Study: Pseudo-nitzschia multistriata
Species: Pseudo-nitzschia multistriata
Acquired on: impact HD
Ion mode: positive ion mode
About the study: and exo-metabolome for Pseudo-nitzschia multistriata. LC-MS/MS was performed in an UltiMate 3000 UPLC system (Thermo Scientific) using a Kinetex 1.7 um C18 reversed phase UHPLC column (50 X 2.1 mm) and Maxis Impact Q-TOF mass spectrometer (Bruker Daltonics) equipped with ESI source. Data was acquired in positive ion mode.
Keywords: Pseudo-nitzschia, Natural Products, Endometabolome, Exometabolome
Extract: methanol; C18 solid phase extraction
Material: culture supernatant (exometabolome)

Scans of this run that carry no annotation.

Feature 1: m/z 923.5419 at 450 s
productMz <- c(923.5422, 822.6058, 823.6100, 835.4897, 821.5995, 836.4880, 837.4869)
intensity <- c(999, 32, 16, 14, 11, 8, 6)

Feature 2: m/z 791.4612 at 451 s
productMz <- c(791.4609, 671.5093, 690.5210, 703.4089, 691.5268)
intensity <- c(999, 8, 7, 7, 6)

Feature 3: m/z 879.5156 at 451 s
productMz <- c(879.5151, 778.5798, 779.5776, 791.4626, 792.4627, 777.5728, 780.5845, 759.5635)
intensity <- c(999, 20, 15, 11, 7, 6, 6, 5)

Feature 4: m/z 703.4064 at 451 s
productMz <- c(703.4060, 583.4522, 584.4556, 133.0509)
intensity <- c(999, 21, 8, 5)

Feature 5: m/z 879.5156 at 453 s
productMz <- c(879.5151, 778.5745, 791.4606, 779.5872, 792.4620, 777.5761, 759.5638)
intensity <- c(999, 20, 18, 9, 9, 7, 5)

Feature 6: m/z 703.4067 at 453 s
productMz <- c(703.4066, 583.4529, 584.4603, 623.4462, 557.4426, 513.4100)
intensity <- c(999, 23, 8, 7, 6, 5)

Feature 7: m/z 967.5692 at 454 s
productMz <- c(967.5684, 866.6231, 879.5125, 880.5284, 867.6421, 881.5124, 865.6306, 133.0517)
intensity <- c(999, 37, 34, 24, 20, 10, 7, 5)

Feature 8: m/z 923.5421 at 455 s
productMz <- c(923.5411, 835.4866, 822.6033, 836.4941, 823.6089, 821.6022, 837.4923, 824.6116)
intensity <- c(999, 31, 27, 16, 14, 11, 9, 5)

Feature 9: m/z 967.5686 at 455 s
productMz <- c(967.5692, 879.5143, 880.5181, 866.6373, 867.6323, 865.6256, 791.4628, 868.6591, 881.5048, 881.5430, 659.3784, 882.5145)
intensity <- c(999, 34, 30, 26, 20, 13, 13, 11, 8, 7, 7, 6)

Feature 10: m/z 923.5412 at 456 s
productMz <- c(923.5411, 835.4874, 822.6058, 836.4982, 837.4958, 823.6074, 824.6098, 821.6141)
intensity <- c(999, 38, 28, 24, 15, 14, 6, 5)

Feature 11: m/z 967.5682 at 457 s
productMz <- c(967.5695, 879.5127, 880.5165, 866.6271, 867.6331, 881.5145, 791.4446, 423.2203, 281.1137, 269.1187, 793.4631, 484.2823, 601.4265)
intensity <- c(999, 76, 33, 30, 25, 24, 10, 8, 7, 7, 7, 6, 5)

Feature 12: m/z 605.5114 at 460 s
productMz <- c(605.5110, 603.4502, 602.4680)
intensity <- c(999, 7, 6)

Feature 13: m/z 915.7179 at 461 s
productMz <- c(915.7184, 821.6003, 835.4816, 822.6000, 227.1765, 228.1822, 791.4615, 237.0873, 823.6035, 913.5108, 283.0930, 836.4834, 913.7485, 153.0207, 89.0149, 913.6165, 747.4459, 251.1031, 912.5128, 371.1649, 829.4689, 911.7804)
intensity <- c(999, 212, 53, 51, 21, 16, 12, 10, 10, 8, 8, 8, 7, 7, 7, 7, 6, 6, 6, 6, 5, 5)

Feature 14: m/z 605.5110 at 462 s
productMz <- c(605.5118, 602.4688, 603.4576, 579.9269, 197.0540, 237.0871, 529.4090, 123.0032, 527.4255, 209.0555, 265.0851, 193.0529, 469.3799, 295.1358, 603.3700, 297.1151, 139.0381, 603.3071, 525.8881, 323.1342, 220.1145, 179.0398)
intensity <- c(999, 75, 41, 31, 27, 26, 25, 23, 23, 18, 18, 17, 16, 15, 15, 14, 14, 13, 12, 12, 12, 11)

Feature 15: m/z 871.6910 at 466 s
productMz <- c(871.6899, 777.5776, 778.5754, 791.4659, 227.1774, 283.2432, 255.2137, 123.0045, 869.4540, 311.2780, 197.0536, 869.5775, 868.5007)
intensity <- c(999, 86, 29, 18, 17, 9, 7, 7, 7, 6, 6, 5, 5)

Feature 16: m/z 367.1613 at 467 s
productMz <- c(237.0882, 209.0528, 123.0036, 324.3084, 365.1799, 121.0267, 235.1108, 179.0741, 124.9827, 179.0418, 181.0548, 139.0386, 309.1456, 183.0344, 167.0355, 193.0540, 223.0778, 221.0936, 365.1116, 307.1281, 121.0628, 305.1581)
intensity <- c(999, 585, 560, 441, 418, 321, 320, 304, 256, 214, 208, 169, 167, 156, 154, 150, 146, 140, 140, 137, 133, 129)

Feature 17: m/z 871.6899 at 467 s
productMz <- c(871.6903, 777.5729, 227.1790, 778.5823, 791.4561, 869.4752, 123.0044, 869.5732)
intensity <- c(999, 43, 22, 17, 10, 8, 6, 5)

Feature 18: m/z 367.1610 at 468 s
productMz <- c(179.0391, 324.3094, 237.0896, 365.1836, 123.0055, 367.1640, 195.0723, 221.0929, 179.0753, 183.0342, 209.0525, 121.0238, 277.1249, 135.0840, 191.0398, 295.1379, 365.2183, 249.0875, 193.0563, 177.0566, 283.0972, 308.1407)
intensity <- c(999, 724, 714, 662, 591, 571, 489, 431, 404, 394, 394, 313, 285, 272, 269, 265, 265, 262, 258, 255, 255, 255)

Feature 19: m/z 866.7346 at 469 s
productMz <- c(227.1772, 228.1803, 866.7350, 255.2131, 283.2449, 311.2787, 133.0491, 271.2130, 256.2171, 123.0040, 267.1010, 265.0868, 284.2459, 312.2896, 413.1696, 341.3230, 177.0833, 237.0861)
intensity <- c(999, 191, 185, 83, 73, 59, 50, 40, 35, 27, 26, 24, 24, 24, 23, 22, 21, 21)

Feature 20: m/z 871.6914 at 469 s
productMz <- c(871.6907, 777.5740, 227.1775, 778.5750, 791.4702, 869.4922, 228.1810, 869.6611, 779.5803, 869.4456, 181.0544, 193.0543, 425.2014, 383.1926, 467.2278, 271.0964, 207.0976, 868.7498, 457.2228, 284.0989, 221.0987, 192.0863)
intensity <- c(999, 75, 25, 19, 13, 13, 10, 10, 7, 7, 7, 7, 6, 6, 6, 6, 6, 6, 6, 5, 5, 5)

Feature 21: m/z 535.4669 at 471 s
productMz <- c(535.4666, 453.3867, 282.2621, 497.2739, 363.1590, 307.0919, 533.3635, 123.0035, 454.3837, 181.0557, 419.2299, 223.0706, 265.1204, 197.0487, 533.2568, 532.3856, 123.0484, 496.8774, 211.0701, 265.0863, 237.0888, 473.3198)
intensity <- c(999, 79, 50, 47, 45, 44, 42, 39, 38, 33, 25, 24, 23, 21, 21, 20, 18, 17, 17, 17, 17, 17)

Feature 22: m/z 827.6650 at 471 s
productMz <- c(827.6650, 733.5455, 166.0665, 734.5455, 165.0832, 825.4542, 735.5642, 283.2483, 137.0185, 228.1832, 395.1570, 237.0879, 256.2155, 467.2259, 471.2242)
intensity <- c(999, 59, 27, 23, 16, 11, 8, 8, 7, 6, 6, 6, 5, 5, 5)

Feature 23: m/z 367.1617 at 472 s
productMz <- c(237.0872, 365.1817, 209.0562, 365.2238, 165.0231, 324.3127, 193.0549, 309.1567, 367.1660, 137.0255, 121.0252, 181.0570, 197.0525, 219.0721, 307.1433, 235.1043, 123.0029, 265.1235, 365.1370, 337.1123, 177.0568, 293.1143)
intensity <- c(999, 715, 475, 441, 433, 428, 397, 389, 360, 352, 342, 329, 318, 297, 290, 287, 271, 269, 245, 232, 230, 230)

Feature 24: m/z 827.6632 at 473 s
productMz <- c(827.6628, 733.5450, 166.0662, 283.2483, 165.0831, 227.1786, 825.5620, 228.1819)
intensity <- c(999, 15, 10, 7, 7, 6, 6, 5)

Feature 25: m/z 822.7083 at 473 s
productMz <- c(227.1778, 255.2119, 283.2454, 311.2804, 822.7051, 228.1796, 284.2473, 312.2843, 256.2158, 177.0829, 133.0503, 89.0157, 197.0515, 385.1739, 271.0943, 271.2068, 123.0063, 165.0791, 209.0531, 279.0975, 384.1969, 127.1118)
intensity <- c(999, 779, 758, 309, 250, 175, 143, 124, 121, 64, 58, 49, 43, 38, 37, 31, 29, 29, 27, 24, 24, 23)

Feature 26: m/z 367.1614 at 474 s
productMz <- c(237.0880, 209.0573, 324.3132, 123.0044, 365.1826, 179.0371, 195.0724, 235.1173, 137.0200, 365.2117, 177.0603, 365.1475, 225.0551, 309.1661, 267.1032, 173.0497, 221.0479, 195.0362, 235.0663, 367.1615, 309.1181, 325.3170)
intensity <- c(999, 580, 564, 528, 518, 411, 385, 359, 341, 315, 294, 294, 245, 234, 224, 221, 203, 198, 198, 195, 193, 185)

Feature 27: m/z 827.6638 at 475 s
productMz <- c(827.6632, 228.1815, 227.1758, 166.0661, 733.5439, 165.0822, 825.4578)
intensity <- c(999, 9, 8, 8, 8, 7, 5)

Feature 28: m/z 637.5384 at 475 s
productMz <- c(637.5385, 557.4387, 558.4367, 237.0863, 385.1705, 635.3997, 634.4517, 267.0999, 329.1380, 137.0214, 197.0506, 283.2478, 469.3687, 323.1360, 179.0393, 293.1615, 279.1392, 497.4123, 353.1808, 635.4613, 123.0059, 211.0621)
intensity <- c(999, 86, 25, 24, 19, 18, 18, 17, 17, 17, 17, 16, 15, 15, 14, 14, 13, 12, 12, 12, 11, 11)

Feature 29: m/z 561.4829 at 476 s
productMz <- c(561.4831, 559.5126, 558.4452, 519.2520, 211.0706, 559.3160, 209.0525, 223.0717, 282.2646, 123.0046, 559.2877, 181.0585, 559.3972, 253.0851, 341.1423, 559.4475, 255.1035, 295.1351, 521.2476, 477.2854, 501.3550, 253.1260)
intensity <- c(999, 198, 144, 106, 82, 78, 73, 66, 65, 61, 59, 58, 56, 55, 51, 49, 47, 47, 41, 41, 40, 39)

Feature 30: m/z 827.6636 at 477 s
productMz <- c(827.6633, 165.0826, 227.1769, 228.1811, 825.6444, 166.0658, 825.4497, 733.5399, 825.5505)
intensity <- c(999, 13, 11, 10, 9, 8, 8, 7, 7)

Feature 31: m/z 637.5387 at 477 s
productMz <- c(637.5378, 558.4312, 557.4335, 293.1205, 211.0660, 634.4513, 283.2440, 123.0042, 179.0394, 469.3792, 237.0854, 197.0529, 635.4327, 181.0535, 369.1700, 221.0932, 193.0565, 335.1660, 255.0989, 305.1567, 325.1552, 349.1904)
intensity <- c(999, 61, 56, 30, 28, 25, 25, 25, 23, 23, 22, 21, 21, 18, 17, 17, 17, 16, 15, 15, 15, 15)

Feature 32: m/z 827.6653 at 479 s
productMz <- c(827.6632, 733.5424, 166.0669, 825.4607, 165.0816, 825.6501, 825.5608, 237.0854, 123.0045, 221.0909, 197.0512, 824.4561, 124.0469, 381.1776, 227.1725, 167.0778, 83.0136, 293.1518, 455.2132, 183.0312, 409.2209, 734.5627)
intensity <- c(999, 48, 44, 40, 33, 29, 25, 25, 22, 19, 17, 17, 14, 12, 12, 11, 11, 10, 10, 10, 10, 10)

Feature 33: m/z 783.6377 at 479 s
productMz <- c(783.6369, 122.0590, 124.0488, 781.5264, 118.0836, 689.5142, 123.0600, 607.3903, 690.5307, 781.4253, 663.4591, 209.0552, 780.4327, 495.2626, 551.3277, 195.0708, 323.1281, 455.1842, 375.1636, 391.2364, 237.0812, 351.1664)
intensity <- c(999, 219, 30, 20, 19, 16, 16, 15, 13, 13, 10, 10, 10, 9, 9, 7, 7, 7, 6, 6, 6, 6)

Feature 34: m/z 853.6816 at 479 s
productMz <- c(853.6797, 851.4755, 309.2627, 237.0885, 197.0508, 497.2243, 310.2657, 777.5720, 850.7368, 339.1609, 277.0852, 211.0683, 437.2431, 283.0976, 423.2291, 481.2559, 193.0553, 341.1418, 411.1760, 421.2324, 403.1813, 181.0545)
intensity <- c(999, 48, 20, 14, 14, 13, 12, 11, 11, 11, 11, 10, 10, 10, 9, 9, 9, 8, 8, 8, 8, 8)

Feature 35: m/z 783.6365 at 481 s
productMz <- c(783.6365, 122.0587, 124.0493, 781.5309)
intensity <- c(999, 76, 6, 5)

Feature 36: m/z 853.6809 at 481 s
productMz <- c(853.6784, 851.4859, 281.1145, 309.2601, 267.0990, 483.2533, 279.1032, 195.0733, 851.7810, 163.0813, 197.0485, 211.0703, 337.1893, 123.0040, 447.2391, 379.1679, 850.5462, 208.0896, 221.0902, 439.2229, 758.3204, 253.0825)
intensity <- c(999, 104, 38, 36, 31, 26, 24, 19, 18, 18, 17, 17, 17, 16, 16, 16, 15, 15, 15, 15, 15, 15)

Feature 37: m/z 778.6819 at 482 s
productMz <- c(227.1768, 283.2458, 255.2122, 311.2790, 778.6808, 284.2481, 133.0503, 775.4597, 256.2157, 228.1815, 118.0843, 312.2857, 776.4709, 89.0153, 195.0721, 116.1070, 122.0563, 123.0049, 383.1914, 177.0833, 97.0595, 415.1761)
intensity <- c(999, 788, 601, 434, 213, 178, 105, 101, 94, 84, 81, 72, 72, 60, 49, 39, 33, 28, 28, 27, 25, 24)

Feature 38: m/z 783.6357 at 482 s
productMz <- c(783.6355, 122.0586)
intensity <- c(999, 33)

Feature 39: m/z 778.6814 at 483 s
productMz <- c(227.1780, 283.2454, 255.2114, 311.2773, 778.6807, 228.1807, 776.4678, 256.2150, 775.4672, 284.2501, 118.0846, 312.2838, 229.1834, 116.1064, 177.0802, 89.0151)
intensity <- c(999, 402, 310, 177, 141, 141, 75, 72, 62, 54, 44, 36, 31, 25, 22, 22)

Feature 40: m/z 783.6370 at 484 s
productMz <- c(783.6361, 122.0589, 228.1800, 227.1757)
intensity <- c(999, 38, 6, 6)

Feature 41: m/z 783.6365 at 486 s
productMz <- c(783.6363, 122.0588, 124.0493, 123.0614, 118.0844, 227.1761, 781.5366, 689.5184, 228.1823, 781.6125, 781.4372, 551.3289)
intensity <- c(999, 115, 20, 17, 13, 11, 10, 10, 8, 7, 6, 6)

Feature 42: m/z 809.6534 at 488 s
productMz <- c(809.6519, 807.4537, 310.2701, 309.2635, 137.0227, 181.0571, 223.0713, 164.0512, 311.2784, 329.1331, 144.0150, 237.0858, 253.0797, 197.0509, 337.1943, 423.1867, 404.2038, 427.2207)
intensity <- c(999, 16, 13, 9, 8, 8, 7, 7, 6, 6, 6, 6, 6, 6, 6, 5, 5, 5)

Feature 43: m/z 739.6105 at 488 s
productMz <- c(739.6088, 737.5057, 80.0039, 737.4100, 237.0880, 495.2603, 385.1705, 737.4579, 271.0972, 323.1311, 123.0039, 209.0533, 137.0224, 552.3389)
intensity <- c(999, 20, 12, 10, 9, 8, 7, 7, 6, 6, 6, 6, 6, 5)

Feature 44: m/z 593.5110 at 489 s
productMz <- c(593.5103, 591.3124, 123.0036, 122.0579, 181.0549, 590.4192, 590.5884, 309.3086, 307.1399, 325.1534, 295.1360, 277.1668, 513.4039, 211.0710, 309.1555, 591.4280, 251.1043, 279.1042, 209.0532, 377.1650, 309.1133, 173.0469)
intensity <- c(999, 37, 33, 33, 30, 25, 24, 22, 22, 22, 21, 20, 20, 18, 18, 17, 16, 16, 16, 16, 15, 15)

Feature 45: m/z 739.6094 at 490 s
productMz <- c(739.6093, 737.5013)
intensity <- c(999, 5)

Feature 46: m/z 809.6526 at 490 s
productMz <- c(809.6533, 807.4591, 807.6457, 181.0585, 237.0877, 335.1699, 409.2079, 391.1621, 283.1071, 150.0563, 343.1639, 132.9485, 369.1796, 179.0370, 806.5396, 111.0801, 251.0985, 414.2446, 449.2223, 369.1473, 453.2034, 807.5468)
intensity <- c(999, 83, 29, 26, 20, 17, 17, 16, 16, 16, 15, 15, 14, 13, 13, 13, 13, 13, 13, 13, 13, 13)

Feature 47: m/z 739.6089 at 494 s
productMz <- c(739.6089)
intensity <- c(999)

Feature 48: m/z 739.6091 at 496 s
productMz <- c(739.6089, 737.5018)
intensity <- c(999, 5)

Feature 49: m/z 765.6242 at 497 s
productMz <- c(765.6252, 102.0864, 763.4297, 123.0062, 251.1058, 309.1485, 137.0207, 237.0856, 425.2081)
intensity <- c(999, 40, 14, 9, 7, 6, 6, 6, 5)

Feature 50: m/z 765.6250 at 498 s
productMz <- c(765.6263, 102.0859, 763.4235, 103.0903, 123.0045, 763.5878, 197.0506, 251.1032)
intensity <- c(999, 43, 17, 8, 7, 5, 5, 5)

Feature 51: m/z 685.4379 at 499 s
productMz <- c(685.4375, 683.5784, 123.0039, 683.4332, 197.0521, 329.1429, 237.0904, 385.1732, 209.0524, 307.1336, 181.0529, 211.0695, 227.1779, 223.0681, 295.1323, 381.1828, 138.0299, 235.1094, 239.0684, 682.5728, 277.1196, 357.1385)
intensity <- c(999, 23, 19, 16, 15, 14, 13, 12, 12, 11, 9, 9, 9, 9, 8, 8, 8, 8, 8, 8, 7, 7)

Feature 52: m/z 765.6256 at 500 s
productMz <- c(765.6266, 102.0861, 763.4239, 763.6143, 181.0535, 425.2027, 137.0219, 209.0536, 685.4413, 211.0676, 385.1736, 111.0424, 197.0536, 237.0844, 195.0714, 123.0034, 349.1807, 351.1678, 453.2085, 369.1757, 391.2387, 403.1880)
intensity <- c(999, 97, 17, 12, 11, 10, 9, 9, 9, 8, 8, 8, 8, 8, 7, 7, 7, 7, 7, 7, 7, 7)

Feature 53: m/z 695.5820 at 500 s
productMz <- c(695.5828, 693.4794)
intensity <- c(999, 13)

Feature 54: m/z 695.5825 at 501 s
productMz <- c(695.5820, 693.4783)
intensity <- c(999, 7)

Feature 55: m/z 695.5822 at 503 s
productMz <- c(695.5817)
intensity <- c(999)

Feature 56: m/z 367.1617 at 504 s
productMz <- c(237.0859, 179.0371, 209.0497, 307.1316, 324.3103, 238.0910, 195.0701, 367.1640, 123.0047, 251.1064, 319.1734, 193.0571, 309.1506, 293.1157, 295.1379, 164.0502, 210.0595, 163.0424, 124.0131)
intensity <- c(999, 591, 453, 412, 395, 386, 354, 352, 341, 250, 231, 224, 188, 181, 162, 153, 153, 147, 142)

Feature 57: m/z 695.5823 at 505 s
productMz <- c(695.5823)
intensity <- c(999)

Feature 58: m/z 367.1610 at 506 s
productMz <- c(237.0896, 179.0404, 209.0530, 193.0574, 102.0870, 367.1596, 121.0240, 324.3118, 365.1673, 181.0523, 293.1175, 309.1487, 137.0227, 238.0916, 197.0501, 223.0795, 107.9250, 207.0765, 195.0713, 161.0625, 135.0446, 305.0751)
intensity <- c(999, 702, 678, 660, 586, 576, 568, 547, 512, 484, 462, 431, 413, 381, 360, 325, 307, 290, 279, 275, 268, 268)

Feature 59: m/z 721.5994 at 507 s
productMz <- c(721.5977, 685.4378, 495.2608, 551.3271, 663.4527, 552.3317, 607.3883, 664.4611, 496.2677, 608.4109, 719.4000, 686.4382, 237.0876, 351.1663, 197.0513, 421.2051, 439.1966, 645.4964, 181.0594, 269.1171, 123.0053, 382.1846)
intensity <- c(999, 151, 59, 42, 23, 22, 22, 14, 12, 12, 12, 10, 9, 6, 6, 6, 6, 6, 5, 5, 5, 5)

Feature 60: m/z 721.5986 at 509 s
productMz <- c(721.5981, 685.4385, 495.2610, 551.3278, 607.3942, 552.3291, 663.4584, 608.3960, 719.4025, 496.2590, 123.0028, 633.5631, 664.4673, 439.1942)
intensity <- c(999, 101, 35, 29, 20, 15, 14, 12, 11, 8, 7, 6, 5, 5)

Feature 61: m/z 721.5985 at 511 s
productMz <- c(721.5977, 685.4389, 551.3275, 607.3907, 495.2632, 663.4566, 608.3940, 552.3271, 719.4031, 496.2664, 197.0539, 664.4554, 439.1946, 271.0980, 123.0032)
intensity <- c(999, 120, 27, 27, 23, 16, 16, 14, 13, 11, 10, 9, 9, 6, 6)

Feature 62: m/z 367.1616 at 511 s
productMz <- c(237.0883, 123.0054, 209.0564, 179.0388, 324.3109, 307.1357, 365.1804, 367.1591, 221.0926, 309.1204, 295.1322, 223.0756, 293.1595, 181.0530, 325.3111, 253.0831, 125.0206, 279.1314, 308.1376, 165.0236, 80.0042, 283.0968)
intensity <- c(999, 468, 434, 421, 398, 387, 373, 310, 286, 286, 259, 257, 243, 234, 230, 223, 211, 189, 166, 164, 160, 153)

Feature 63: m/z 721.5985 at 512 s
productMz <- c(721.5991, 685.4387, 551.3252, 495.2604, 607.3857, 719.4083, 608.3911, 663.4554, 552.3317, 496.2654, 719.5823, 686.4414, 195.0738, 209.0522, 123.0034, 664.4608, 253.1218, 267.1005, 237.0880, 423.1915, 311.1285, 309.2648)
intensity <- c(999, 268, 96, 72, 65, 39, 33, 29, 24, 22, 19, 18, 15, 14, 13, 13, 12, 11, 11, 10, 9, 8)
